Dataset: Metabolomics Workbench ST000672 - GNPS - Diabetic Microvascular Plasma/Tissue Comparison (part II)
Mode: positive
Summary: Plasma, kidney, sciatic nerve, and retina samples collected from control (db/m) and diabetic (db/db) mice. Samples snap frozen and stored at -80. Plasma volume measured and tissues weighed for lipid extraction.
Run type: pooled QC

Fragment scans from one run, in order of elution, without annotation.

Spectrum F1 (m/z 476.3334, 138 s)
strong (>30%): 195.1376 347.1854 403.2430 459.3108 476.3373
medium (5-30%): 109.1040 149.1339 151.1489 167.1461 295.1921 296.1951 356.2118 441.3062 458.3568
weak (<5%): 57.0731 123.1170 314.2137 319.2935 354.3434 355.2335 385.2358 441.2821

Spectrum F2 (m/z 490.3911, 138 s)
strong (>30%): 100.1134 490.3915
medium (5-30%): 83.0828 88.1130 184.0757 310.1644 318.3069 318.3258 370.1876 455.3393
weak (<5%): 57.0814 455.3107

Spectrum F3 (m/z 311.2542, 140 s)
strong (>30%): 311.2541
medium (5-30%): 135.0441 175.1111 294.2008
weak (<5%): 55.0582 59.0643 102.1299 109.1030 141.0575 143.1109 161.0997 167.1474 168.1077 227.1011 251.1408 252.1304 265.2241 276.1914 294.1782

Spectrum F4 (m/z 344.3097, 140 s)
strong (>30%): 327.0088 327.0768 344.3058
medium (5-30%): 98.9855 153.0672 174.9908 215.0264 251.0002 251.0496 268.3004 327.1967
weak (<5%): 91.0498 152.0588 168.0555 233.0323 240.2649 300.2912 309.1781 309.3047 327.2278

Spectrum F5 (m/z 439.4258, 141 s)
strong (>30%): 321.2095
medium (5-30%): 88.1152 239.1516 240.1473 338.1874 379.1687 381.2372 439.4239
weak (<5%): 59.0620 88.1085 99.0434 123.1190 267.2841 379.2482 379.2688 380.2329 398.2987 421.3301

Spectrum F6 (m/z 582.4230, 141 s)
strong (>30%): 524.3688
medium (5-30%): 184.0731 506.3549 582.4205
weak (<5%): 104.1081

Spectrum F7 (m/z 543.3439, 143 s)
strong (>30%): 543.3426
medium (5-30%): 104.1078 506.3563
weak (<5%): 86.0989 162.9461 184.0771 236.9822 240.0985 260.9235 316.9468 323.2193 341.3065 342.2999 346.0144 373.1987 395.1805 447.2063 447.2263 447.2841 459.2253 460.2345 483.1822 483.1956 503.2647 506.2771 506.2938 507.3698 513.8097 514.3149 539.1762 541.6110

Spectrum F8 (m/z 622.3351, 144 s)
strong (>30%): 622.3382
medium (5-30%): 184.0726 506.2899 562.3180
weak (<5%): 104.1086 124.9985 162.9483 236.9813 296.0555 323.2218 447.2194 459.2201 481.3549 503.2426 562.2096 563.2618 604.3393 620.3473

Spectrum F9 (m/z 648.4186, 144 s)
strong (>30%): 648.4175
medium (5-30%): 507.3669 529.2908 588.3589 589.3460
weak (<5%): 86.0980 146.9802 184.0737 341.3031 405.2849 405.3049 439.3427 440.3378 465.3203 465.3512 507.3874 529.3165 545.1970 547.3610 551.3838 571.3370 589.3867 613.3523 613.3815 630.3624 630.3900 646.3235

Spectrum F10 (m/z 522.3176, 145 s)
strong (>30%): 459.2192 522.3177
medium (5-30%): 184.0727 364.2596 477.2297 491.7965 500.7977 506.3593
weak (<5%): 88.1174 104.1081 136.9308 192.9607 210.9712 323.2192 341.2983 358.6627 403.1942 421.2084 437.1927 459.3759 460.2135 461.2124 479.2364 482.7781 501.2955 504.3517 513.3246 520.2677 520.6519

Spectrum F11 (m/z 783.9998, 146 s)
strong (>30%): 524.3710
medium (5-30%): 184.0727 506.3625 525.3726 543.3434 784.0011
weak (<5%): 104.1077 546.3412

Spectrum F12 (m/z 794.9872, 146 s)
strong (>30%): 546.3516 794.9901
medium (5-30%): 104.1065 487.2790 547.3578
weak (<5%): 184.0723 488.2801 524.3738 562.3227 613.2153 735.2723 735.2992

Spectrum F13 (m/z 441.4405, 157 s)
strong (>30%): 88.1134 321.2087 441.4407
medium (5-30%): 381.2395
weak (<5%): 59.0634 88.0766 99.0444 102.1290 184.0667 323.2229 328.3243 339.2248 354.1897 354.3485 380.2675 382.3153 383.3068 423.3842 424.3659

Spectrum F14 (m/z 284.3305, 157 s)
strong (>30%): 284.3317
medium (5-30%): 88.1137
weak (<5%): 55.0568 67.0591 69.0735 73.0323 102.9702 114.9615 127.0851 127.0899 133.0858 135.1160 137.1349 140.0438 155.0826 159.1516 171.1138 199.1791 199.9604 200.1341 224.1583 225.1208 239.1419 239.1508 239.2381 255.2723 267.1386

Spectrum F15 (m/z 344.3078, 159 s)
strong (>30%): 327.0782 344.3069
medium (5-30%): 98.9843 250.9993 268.3003 327.0085
weak (<5%): 58.0672 77.0375 88.1127 152.0642 153.0712 174.9905 215.0291 233.0374 251.0452 284.2878 285.2707 327.2038 327.2971

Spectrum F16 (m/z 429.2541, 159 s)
strong (>30%): 295.1939 309.2081
medium (5-30%): 85.0305 88.1136 102.1255 295.1731 309.2344 328.3141 369.2109 369.2374 369.2575 370.2956 387.2401
weak (<5%): 59.0750

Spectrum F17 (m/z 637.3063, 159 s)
strong (>30%): 581.2415 637.3026
medium (5-30%): 525.1785
weak (<5%): 184.0712 256.2603 337.0210 393.0803 393.0971 410.3614 469.1161 525.3689

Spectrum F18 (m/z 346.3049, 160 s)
strong (>30%): 98.9858 329.0049 346.3040
medium (5-30%): 174.9899 176.9921 251.0000 252.9995 268.2985
weak (<5%): 58.0681 80.9730 88.1146 176.0396 197.0780 226.0101 252.9851 262.1598 263.1445 269.1090 288.2920 305.2397 329.0627 329.0916

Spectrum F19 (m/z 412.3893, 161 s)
strong (>30%): 59.0630 412.3862
medium (5-30%): 88.1143 100.1134 325.2818 377.3435 395.3371
weak (<5%): 55.0597 83.0870 95.0847 102.1263 256.2659 308.2523 311.2289 394.3103 395.2778 395.3494 395.3676

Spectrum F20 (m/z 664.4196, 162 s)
strong (>30%): 664.4152
medium (5-30%): 184.0737
weak (<5%): 344.3050 523.4310 552.2411 552.2650 554.2452 606.3665 606.4047 646.4027 662.3046 662.3270

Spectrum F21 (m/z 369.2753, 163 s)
strong (>30%): 369.2796
medium (5-30%): 88.1114 309.2063 310.2827
weak (<5%): 69.0739 88.0758 121.1053 129.0649 135.1217 175.1502 256.2555 259.2404 295.1982 309.1773 309.2173 309.2756 309.2997 310.1765

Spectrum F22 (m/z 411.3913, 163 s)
strong (>30%): 59.0629 184.0723 310.1745 411.3959
medium (5-30%): 88.1103 88.1199 123.0766 236.1938 239.1389 270.1762 328.1851 351.3461 393.3146 393.3481 402.7702
weak (<5%): 102.1276 256.2585 293.2003 309.1942 310.2126

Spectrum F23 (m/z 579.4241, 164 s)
strong (>30%): 579.4213
medium (5-30%): 133.0855 570.8995 570.9216
weak (<5%): 85.1028 87.0459 89.0594 177.1115 221.1384 221.1541 256.2596 265.1573 313.3090 383.3312 450.2721 489.0755 519.2695 571.4022

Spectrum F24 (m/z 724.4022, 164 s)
strong (>30%): 88.1137 184.0725 393.2936 662.2927 706.4321
medium (5-30%): 133.0884 256.2675 666.3379

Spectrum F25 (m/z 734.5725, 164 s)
strong (>30%): 734.5622
medium (5-30%): 184.0706 515.3631 551.3698 656.3982 675.3628
weak (<5%): 327.0802 344.3131 515.3447 674.4342 675.3802 698.4512 716.4158

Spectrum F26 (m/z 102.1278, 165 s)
strong (>30%): 60.0480 102.1299
medium (5-30%): 60.0851
weak (<5%): 58.0686 59.9013

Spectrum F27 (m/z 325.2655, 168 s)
strong (>30%): 88.1128
medium (5-30%): 69.0752 127.0829 208.1819 238.1458
weak (<5%): 100.1181

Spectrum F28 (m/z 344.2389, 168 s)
strong (>30%): 327.0075 327.0771 344.2405
medium (5-30%): 98.9856 174.0363 174.9914 215.0246 250.9998 268.3023 327.2017
weak (<5%): 58.0660 88.1136 152.0570 153.0695 162.0403 228.0945 233.0445 251.0379 327.2793

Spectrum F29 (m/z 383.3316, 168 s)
strong (>30%): 383.3308
medium (5-30%): 247.2388 322.9838 323.2276 325.2812
weak (<5%): 59.0598 59.0647 88.1103 95.0889 123.1206 126.0619 130.9318 135.1158 137.0978 149.1487 154.0790 169.0983 171.1195 223.1021 256.9718 296.1987 324.1538 324.1970 365.2423 365.3206

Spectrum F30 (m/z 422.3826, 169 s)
strong (>30%): 319.2852 405.3467 422.3805
medium (5-30%): 88.1140 89.0608 127.1068 133.0904 151.0964 319.3171 321.2128 339.1926 362.1937 405.3673
weak (<5%): 57.0751 71.0981 100.1110 327.0401 405.2624 405.2851

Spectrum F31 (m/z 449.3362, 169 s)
strong (>30%): 449.3399
medium (5-30%): 59.0637 88.1111 184.0645 238.9491 389.2175 389.3442 391.3436 431.2011 431.3843
weak (<5%): 59.0709 396.2956

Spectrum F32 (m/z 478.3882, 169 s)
strong (>30%): 88.1132 478.3825
weak (<5%): 88.0770 102.1307 418.2445 418.2791

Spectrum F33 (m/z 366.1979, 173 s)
strong (>30%): 88.1130 279.0926
medium (5-30%): 59.0661 201.0465 265.0895 282.1711 349.3098
weak (<5%): 366.1974

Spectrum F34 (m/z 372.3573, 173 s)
strong (>30%): 59.0632 355.1100 372.3554
medium (5-30%): 69.0702 83.0837 88.1150 100.1135 123.1188 283.2629 337.3093 337.3347 355.3688 356.0630
weak (<5%): 55.0658 60.0820 129.0576 151.1494 165.0707 184.1016 208.9538 216.0861 337.3651 354.1990

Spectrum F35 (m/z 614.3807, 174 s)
strong (>30%): 614.3782
medium (5-30%): 341.3044 395.3139 447.3459
weak (<5%): 176.1050 232.0766 268.0507 348.1121 348.1330 447.3233 489.0428 556.2393 583.3212

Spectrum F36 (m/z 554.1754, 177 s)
strong (>30%): 355.0687 371.0995
medium (5-30%): 207.0307 223.0629 266.9986 281.0491 297.0818 537.1475 554.1733
weak (<5%): 73.0487 341.0149 429.0855 445.1214 519.1323 537.4376

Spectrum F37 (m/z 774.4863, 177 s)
strong (>30%): 774.4854
medium (5-30%): 615.4515 615.4821 633.4699 756.4598 756.4929
weak (<5%): 184.0706 231.1794 277.1773 339.2816 339.3002 351.2104 385.2705 577.4042 633.4296 633.5153 675.1468 689.3251 692.3634 714.2427 714.3398 714.4803 715.3664 724.4537 724.5015 738.4382 744.3816 756.5320

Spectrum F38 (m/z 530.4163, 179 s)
strong (>30%): 471.3121 530.4198
medium (5-30%): 88.1130 132.1423 470.2109
weak (<5%): 100.1089 132.1613 309.2130 367.2901 445.2146 471.2528 495.4358

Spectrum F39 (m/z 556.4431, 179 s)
strong (>30%): 357.0675 373.0988 556.4395
medium (5-30%): 133.0852 207.0317 209.0327 223.0640 224.0640 225.0623 267.0014 268.0023 268.9949 281.0504 282.0484 283.0480 355.0713 356.0685 371.1030 371.2258 372.0894 372.1066 521.1375 539.1475
weak (<5%): 89.0596 177.1142 208.0345 265.1650 283.1818 297.0825 299.0901 327.1960 343.0126 417.0363 521.1164 539.1797 539.4290

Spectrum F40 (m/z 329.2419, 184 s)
strong (>30%): 98.9851 329.2419
medium (5-30%): 174.9923 176.9888 251.0027 252.9962
weak (<5%): 59.0627 80.9745 88.1124 102.1262 183.0672 217.0313 255.1159 255.1289 284.2967 293.3079 294.2012 311.2912 312.1718 312.2984
